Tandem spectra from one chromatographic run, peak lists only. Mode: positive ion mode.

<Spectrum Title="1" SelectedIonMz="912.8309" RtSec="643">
<masses>164.921 494.570 495.569 496.570 522.597 523.589 908.671 909.547 909.655 910.545</masses>
<heights>10.88 100.00 58.64 13.21 14.37 16.31 34.18 19.03 16.11 16.50</heights>
</Spectrum>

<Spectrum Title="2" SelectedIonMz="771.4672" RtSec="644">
<masses>158.963 226.950 362.928 430.915 493.279 498.901 519.289 522.589 566.886 634.876</masses>
<heights>30.56 100.00 32.30 46.05 85.81 81.23 45.86 27.07 39.95 29.90</heights>
</Spectrum>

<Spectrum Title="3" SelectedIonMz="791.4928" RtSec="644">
<masses>320.854 371.160 441.301 497.308 498.306 522.604 535.284 538.313 788.547 789.511</masses>
<heights>22.52 22.12 34.72 100.00 53.40 22.89 28.62 25.17 25.94 38.14</heights>
</Spectrum>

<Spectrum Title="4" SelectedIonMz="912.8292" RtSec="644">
<masses>226.952 494.565 495.568 631.333 685.367 908.663 908.729 909.556 909.663 910.552</masses>
<heights>14.76 100.00 41.21 16.17 10.53 11.17 8.09 16.31 13.99 13.35</heights>
</Spectrum>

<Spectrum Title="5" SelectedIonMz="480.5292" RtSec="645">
<masses>175.954 196.203 242.282 281.294 284.328 441.299 442.305 477.303 478.273 478.497</masses>
<heights>28.93 34.59 52.84 27.05 31.45 100.00 32.08 27.05 32.70 28.93</heights>
</Spectrum>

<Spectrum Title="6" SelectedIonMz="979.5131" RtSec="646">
<masses>226.953 362.929 522.600 910.570 911.570 912.569 913.574 914.592 933.574 940.811</masses>
<heights>27.22 15.76 12.33 13.35 100.00 46.58 19.01 13.70 15.06 9.93</heights>
</Spectrum>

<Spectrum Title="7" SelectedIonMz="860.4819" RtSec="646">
<masses>439.509 494.555 495.561 497.302 522.596 791.527 792.535 856.630 857.636 858.641</masses>
<heights>15.16 15.98 15.98 17.82 18.65 100.00 81.54 43.65 33.62 21.31</heights>
</Spectrum>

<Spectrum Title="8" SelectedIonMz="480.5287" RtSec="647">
<masses>172.116 242.255 242.924 268.261 270.315 299.111 351.092 437.334 441.296 442.303</masses>
<heights>41.32 33.63 36.52 45.19 34.59 43.25 51.92 37.48 100.00 38.44</heights>
</Spectrum>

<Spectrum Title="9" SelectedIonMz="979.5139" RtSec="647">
<masses>226.951 362.930 494.558 522.595 683.368 740.790 911.570 912.568 913.583 915.582</masses>
<heights>18.49 10.95 12.03 12.93 12.21 10.95 100.00 50.10 30.52 13.82</heights>
</Spectrum>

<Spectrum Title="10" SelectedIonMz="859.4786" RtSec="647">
<masses>438.505 441.295 442.295 495.563 791.533 792.534 793.532 855.639 856.636 857.642</masses>
<heights>28.39 25.63 15.01 15.01 100.00 32.96 41.21 37.55 72.51 58.59</heights>
</Spectrum>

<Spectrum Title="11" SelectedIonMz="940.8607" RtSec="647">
<masses>174.931 226.951 341.169 522.596 523.597 524.596 524.699 664.527 814.110 877.557</masses>
<heights>9.09 39.01 11.36 100.00 61.72 18.95 13.07 9.09 10.23 11.36</heights>
</Spectrum>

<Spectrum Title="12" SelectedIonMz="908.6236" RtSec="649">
<masses>158.964 226.953 362.925 494.562 495.566 634.873 702.855 905.509 906.503 906.671</masses>
<heights>31.13 98.93 26.07 100.00 32.18 23.13 22.34 37.23 19.68 41.24</heights>
</Spectrum>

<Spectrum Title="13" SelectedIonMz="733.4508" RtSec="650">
<masses>158.964 226.954 430.917 469.276 494.564 495.566 506.284 522.592 523.601 566.881</masses>
<heights>34.53 73.08 27.34 56.07 100.00 30.50 27.81 59.65 41.24 35.42</heights>
</Spectrum>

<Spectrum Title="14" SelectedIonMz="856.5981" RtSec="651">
<masses>216.969 226.948 438.510 494.569 522.595 612.646 629.473 791.525 853.562 854.638</masses>
<heights>19.50 38.74 19.72 15.60 14.45 29.58 17.20 23.61 16.05 100.00</heights>
</Spectrum>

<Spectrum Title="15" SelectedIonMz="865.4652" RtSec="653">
<masses>299.075 335.259 519.294 520.299 559.284 797.517 798.521 799.526 819.499 820.497</masses>
<heights>4.80 4.74 22.34 11.26 4.18 100.00 69.78 16.37 7.26 7.45</heights>
</Spectrum>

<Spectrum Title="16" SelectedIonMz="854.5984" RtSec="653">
<masses>226.953 230.195 494.561 497.308 612.644 797.513 850.575 851.592 852.597 852.639</masses>
<heights>100.00 50.00 57.53 57.53 68.87 93.38 56.62 53.77 49.05 55.67</heights>
</Spectrum>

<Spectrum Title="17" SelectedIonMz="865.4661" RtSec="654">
<masses>259.083 299.069 519.291 520.293 797.514 798.517 799.521 800.529 819.496 821.498</masses>
<heights>4.18 3.19 17.35 10.22 100.00 46.70 18.91 5.11 5.23 3.01</heights>
</Spectrum>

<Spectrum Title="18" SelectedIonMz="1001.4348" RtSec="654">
<masses>158.963 494.557 519.286 559.282 560.293 797.516 798.521 799.518 955.474 956.475</masses>
<heights>13.23 12.92 21.26 30.86 19.37 100.00 56.84 18.74 16.85 15.43</heights>
</Spectrum>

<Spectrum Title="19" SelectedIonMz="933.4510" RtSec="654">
<masses>317.222 497.303 519.291 520.299 797.515 798.519 799.521 800.513 887.486 888.483</masses>
<heights>3.29 4.59 12.48 8.81 100.00 62.50 15.64 5.03 5.77 4.03</heights>
</Spectrum>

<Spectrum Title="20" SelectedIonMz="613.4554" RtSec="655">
<masses>123.113 173.133 279.225 335.258 336.248 337.270 576.384 595.473 611.424 611.927</masses>
<heights>14.94 16.14 14.54 19.32 16.14 30.88 25.70 31.28 100.00 60.56</heights>
</Spectrum>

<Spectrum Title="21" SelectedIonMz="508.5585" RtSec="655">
<masses>135.052 270.315 362.919 431.439 441.287 472.757 474.806 489.823 505.490 506.571</masses>
<heights>48.04 61.73 50.00 46.08 64.72 45.09 50.97 47.05 51.96 100.00</heights>
</Spectrum>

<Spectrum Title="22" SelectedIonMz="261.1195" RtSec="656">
<masses>103.952 174.150 185.876 188.985 233.808 254.930 259.026 259.132 259.164 259.283</masses>
<heights>59.52 46.43 54.75 55.92 53.55 59.52 100.00 53.55 54.75 71.41</heights>
</Spectrum>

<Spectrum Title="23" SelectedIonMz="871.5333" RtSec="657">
<masses>226.955 362.930 533.252 592.266 593.274 594.278 595.279 631.495 799.527 869.660</masses>
<heights>21.59 15.20 32.40 31.40 100.00 42.41 21.00 16.00 15.60 32.20</heights>
</Spectrum>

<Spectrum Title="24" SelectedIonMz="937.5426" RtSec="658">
<masses>226.954 469.273 498.899 522.593 523.598 631.325 634.867 797.518 798.518 799.518</masses>
<heights>100.00 35.13 30.59 56.61 26.44 77.27 33.06 66.50 43.39 28.93</heights>
</Spectrum>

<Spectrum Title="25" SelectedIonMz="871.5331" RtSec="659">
<masses>226.953 522.593 533.257 534.259 592.269 593.276 594.281 615.481 868.657 869.659</masses>
<heights>64.92 22.10 62.18 31.22 68.31 100.00 48.98 21.64 49.65 32.11</heights>
</Spectrum>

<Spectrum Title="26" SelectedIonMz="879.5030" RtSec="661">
<masses>385.186 497.308 555.321 569.338 583.250 741.522 811.546 812.562 833.535 843.509</masses>
<heights>46.24 44.21 58.30 38.70 51.27 41.21 100.00 56.30 49.24 57.81</heights>
</Spectrum>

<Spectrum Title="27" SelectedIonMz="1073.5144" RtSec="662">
<masses>177.131 659.362 660.355 681.341 748.715 937.588 938.589 939.591 1027.547 1071.718</masses>
<heights>4.42 12.07 5.35 6.03 4.33 100.00 40.01 12.23 4.59 4.67</heights>
</Spectrum>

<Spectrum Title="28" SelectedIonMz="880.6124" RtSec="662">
<masses>238.906 373.103 522.596 583.274 616.492 640.670 811.560 833.543 877.477 878.667</masses>
<heights>64.92 83.14 64.92 64.92 100.00 83.14 68.85 75.32 83.14 63.65</heights>
</Spectrum>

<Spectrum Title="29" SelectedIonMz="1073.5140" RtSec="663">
<masses>347.098 498.898 659.362 699.340 937.584 938.585 939.591 940.599 1027.569 1071.692</masses>
<heights>4.96 5.13 7.39 6.00 100.00 53.81 19.57 4.70 11.13 6.26</heights>
</Spectrum>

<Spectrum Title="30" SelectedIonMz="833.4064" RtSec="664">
<masses>226.951 383.257 494.567 495.587 555.212 605.235 634.893 697.478 830.513 830.670</masses>
<heights>81.47 53.41 49.31 43.84 100.00 65.05 41.77 81.47 46.55 51.34</heights>
</Spectrum>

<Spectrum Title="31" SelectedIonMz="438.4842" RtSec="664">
<masses>147.833 241.258 259.100 341.184 353.422 361.069 371.161 406.717 408.315 436.450</masses>
<heights>75.34 73.91 75.34 71.02 100.00 78.27 91.28 85.49 82.59 78.27</heights>
</Spectrum>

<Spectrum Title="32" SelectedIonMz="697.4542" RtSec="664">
<masses>135.057 311.293 362.934 407.287 413.277 430.920 622.483 669.475 694.309 695.475</masses>
<heights>74.67 62.67 73.34 65.36 68.00 100.00 68.00 68.00 84.02 77.36</heights>
</Spectrum>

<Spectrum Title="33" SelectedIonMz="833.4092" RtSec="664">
<masses>226.951 270.987 494.571 497.306 509.255 605.231 605.285 606.230 697.476 702.860</masses>
<heights>100.00 96.87 81.00 69.87 67.47 57.97 58.73 86.54 76.20 58.73</heights>
</Spectrum>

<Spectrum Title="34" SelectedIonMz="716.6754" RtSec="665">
<masses>156.971 226.944 283.263 294.274 301.221 399.151 479.897 497.312 583.871 712.954</masses>
<heights>73.40 71.86 78.11 79.65 75.02 71.86 75.02 100.00 75.02 76.56</heights>
</Spectrum>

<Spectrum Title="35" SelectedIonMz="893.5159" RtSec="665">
<masses>226.950 494.565 538.243 539.242 540.252 541.247 583.261 615.259 767.357 768.355</masses>
<heights>17.02 13.40 15.32 100.00 23.40 14.69 13.83 16.38 37.23 20.21</heights>
</Spectrum>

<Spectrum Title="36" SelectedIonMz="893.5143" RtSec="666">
<masses>270.986 494.568 522.602 539.243 540.244 541.252 583.253 655.276 767.369 889.701</masses>
<heights>18.05 16.89 16.43 100.00 50.24 15.97 20.14 21.77 25.46 15.52</heights>
</Spectrum>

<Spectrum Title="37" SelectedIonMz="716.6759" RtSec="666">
<masses>155.105 158.969 264.264 430.911 493.288 494.562 625.563 702.991 714.523 714.685</masses>
<heights>77.78 66.70 100.00 79.05 60.51 98.80 61.75 61.75 74.10 66.70</heights>
</Spectrum>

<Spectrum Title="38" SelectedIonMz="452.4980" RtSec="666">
<masses>138.135 154.046 242.283 252.888 301.916 352.814 379.791 419.039 449.204 450.511</masses>
<heights>76.82 69.65 100.00 83.94 80.35 92.88 96.47 85.71 75.00 73.24</heights>
</Spectrum>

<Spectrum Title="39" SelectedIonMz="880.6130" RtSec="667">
<masses>226.952 538.298 555.311 681.417 682.416 811.557 812.554 833.536 834.536 843.517</masses>
<heights>100.00 51.74 59.30 76.71 69.18 81.96 76.14 94.18 68.61 57.53</heights>
</Spectrum>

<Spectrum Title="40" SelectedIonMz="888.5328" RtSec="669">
<masses>226.952 539.238 540.239 549.247 591.256 608.255 609.272 610.268 747.498 884.660</masses>
<heights>27.39 100.00 22.51 24.07 30.71 21.33 35.23 18.59 21.72 22.51</heights>
</Spectrum>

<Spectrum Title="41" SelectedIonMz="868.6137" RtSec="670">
<masses>459.215 520.242 533.252 534.255 535.265 592.266 593.274 594.277 798.504 865.617</masses>
<heights>5.88 5.28 39.87 18.48 5.78 52.25 100.00 36.28 3.74 3.88</heights>
</Spectrum>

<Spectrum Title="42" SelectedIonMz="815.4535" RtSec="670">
<masses>469.279 470.277 471.280 519.294 747.499 748.503 749.505 769.482 811.455 812.468</masses>
<heights>9.39 5.26 4.28 10.90 100.00 59.08 17.35 9.61 4.35 3.61</heights>
</Spectrum>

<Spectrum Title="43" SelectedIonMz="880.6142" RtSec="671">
<masses>469.274 470.279 519.291 523.595 747.500 747.662 748.502 749.496 842.513 872.280</masses>
<heights>14.65 6.59 6.46 3.99 100.00 4.99 36.01 10.05 3.73 3.46</heights>
</Spectrum>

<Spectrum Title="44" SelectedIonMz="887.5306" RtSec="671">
<masses>470.283 539.244 560.238 609.267 747.500 748.504 749.504 750.512 883.645 884.635</masses>
<heights>18.80 26.05 9.63 17.79 100.00 93.90 22.77 12.23 16.99 13.13</heights>
</Spectrum>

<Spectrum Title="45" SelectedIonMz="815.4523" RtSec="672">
<masses>285.241 469.279 470.281 519.295 520.291 747.505 748.506 749.510 769.488 770.489</masses>
<heights>4.06 15.20 6.90 3.92 4.12 100.00 36.13 13.61 4.46 3.31</heights>
</Spectrum>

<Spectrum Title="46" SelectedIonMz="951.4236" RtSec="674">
<masses>226.956 469.276 509.271 522.593 747.501 748.509 769.479 770.483 905.458 906.481</masses>
<heights>13.11 18.12 24.74 25.49 100.00 43.14 16.20 16.05 43.90 11.93</heights>
</Spectrum>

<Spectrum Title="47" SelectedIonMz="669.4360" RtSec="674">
<masses>163.076 226.950 335.226 485.254 498.890 658.482 661.914 666.419 666.577 666.721</masses>
<heights>69.59 100.00 69.59 70.85 100.00 78.45 68.34 74.65 68.34 69.59</heights>
</Spectrum>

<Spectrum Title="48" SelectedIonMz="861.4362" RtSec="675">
<masses>329.034 522.603 583.259 584.263 605.236 606.240 857.637 858.633 859.457 859.536</masses>
<heights>33.33 37.51 84.37 45.82 100.00 48.61 52.07 33.33 37.15 38.19</heights>
</Spectrum>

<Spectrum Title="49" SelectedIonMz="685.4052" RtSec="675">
<masses>136.089 330.748 548.468 562.146 600.937 651.443 658.701 682.719 683.435 683.721</masses>
<heights>31.27 30.71 36.31 30.71 35.20 30.16 27.36 100.00 65.91 49.17</heights>
</Spectrum>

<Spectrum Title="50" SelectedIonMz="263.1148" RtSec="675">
<masses>159.126 213.053 237.296 261.132 261.286</masses>
<heights>11.91 9.03 7.40 100.00 6.68</heights>
</Spectrum>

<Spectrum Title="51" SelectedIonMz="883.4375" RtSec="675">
<masses>469.283 583.256 607.261 609.264 747.504 748.505 749.508 880.499 880.648 881.654</masses>
<heights>19.87 7.77 6.86 7.46 100.00 33.50 12.82 12.31 34.11 32.40</heights>
</Spectrum>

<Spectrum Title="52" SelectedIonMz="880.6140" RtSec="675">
<masses>414.217 469.281 607.288 638.662 639.663 747.502 748.504 809.438 877.439 877.599</masses>
<heights>8.17 11.91 8.57 15.80 8.84 100.00 38.43 12.45 11.91 14.86</heights>
</Spectrum>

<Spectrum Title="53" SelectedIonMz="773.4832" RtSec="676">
<masses>226.948 311.262 495.294 498.914 519.294 521.303 522.610 566.886 634.872 771.486</masses>
<heights>21.59 20.96 100.00 21.99 41.14 19.75 19.75 19.14 20.57 43.19</heights>
</Spectrum>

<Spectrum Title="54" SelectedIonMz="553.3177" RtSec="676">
<masses>441.216 442.218 464.520 497.280 498.282 499.286 515.291 550.629 551.355 551.634</masses>
<heights>19.86 7.47 2.92 100.00 32.40 7.47 3.38 4.35 5.27 5.01</heights>
</Spectrum>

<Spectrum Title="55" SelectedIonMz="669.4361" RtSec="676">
<masses>121.086 136.118 173.157 227.963 311.290 330.239 475.328 494.270 584.888 666.612</masses>
<heights>75.94 100.00 65.80 65.80 67.07 65.80 60.74 63.27 75.94 65.80</heights>
</Spectrum>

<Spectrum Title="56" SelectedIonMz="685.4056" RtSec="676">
<masses>154.122 165.111 307.261 316.097 339.082 666.412 681.419 682.731 683.438 683.721</masses>
<heights>23.70 26.28 22.68 23.19 22.68 23.19 25.26 94.30 100.00 44.85</heights>
</Spectrum>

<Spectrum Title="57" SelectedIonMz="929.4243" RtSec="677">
<masses>494.572 527.374 583.255 859.458 861.478 862.480 863.490 925.723 925.857 926.745</masses>
<heights>16.13 12.45 14.89 14.28 100.00 54.49 19.19 23.06 11.22 11.83</heights>
</Spectrum>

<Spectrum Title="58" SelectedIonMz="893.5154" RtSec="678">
<masses>539.243 540.244 541.248 542.241 584.236 614.258 615.262 616.254 861.477 889.608</masses>
<heights>100.00 32.23 8.72 2.55 3.27 2.11 5.42 2.06 2.34 2.60</heights>
</Spectrum>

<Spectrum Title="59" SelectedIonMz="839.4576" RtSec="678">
<masses>362.926 375.253 520.297 613.481 614.482 773.521 774.522 835.459 836.466 837.470</masses>
<heights>16.19 17.69 20.53 70.13 37.91 100.00 58.74 18.44 21.73 19.34</heights>
</Spectrum>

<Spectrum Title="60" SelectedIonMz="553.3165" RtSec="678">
<masses>105.076 385.168 441.220 497.279 498.282 499.291 550.525 550.639 551.357 551.630</masses>
<heights>13.85 13.11 15.36 100.00 41.19 21.35 12.17 17.04 26.78 16.66</heights>
</Spectrum>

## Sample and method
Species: Cyanobacteria
Instrument: maXis
Preparation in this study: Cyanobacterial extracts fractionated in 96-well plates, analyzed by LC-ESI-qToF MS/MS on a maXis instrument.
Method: LC-ESI-qToF MS/MS, maXis
Dataset: Cyanobacteria
Repository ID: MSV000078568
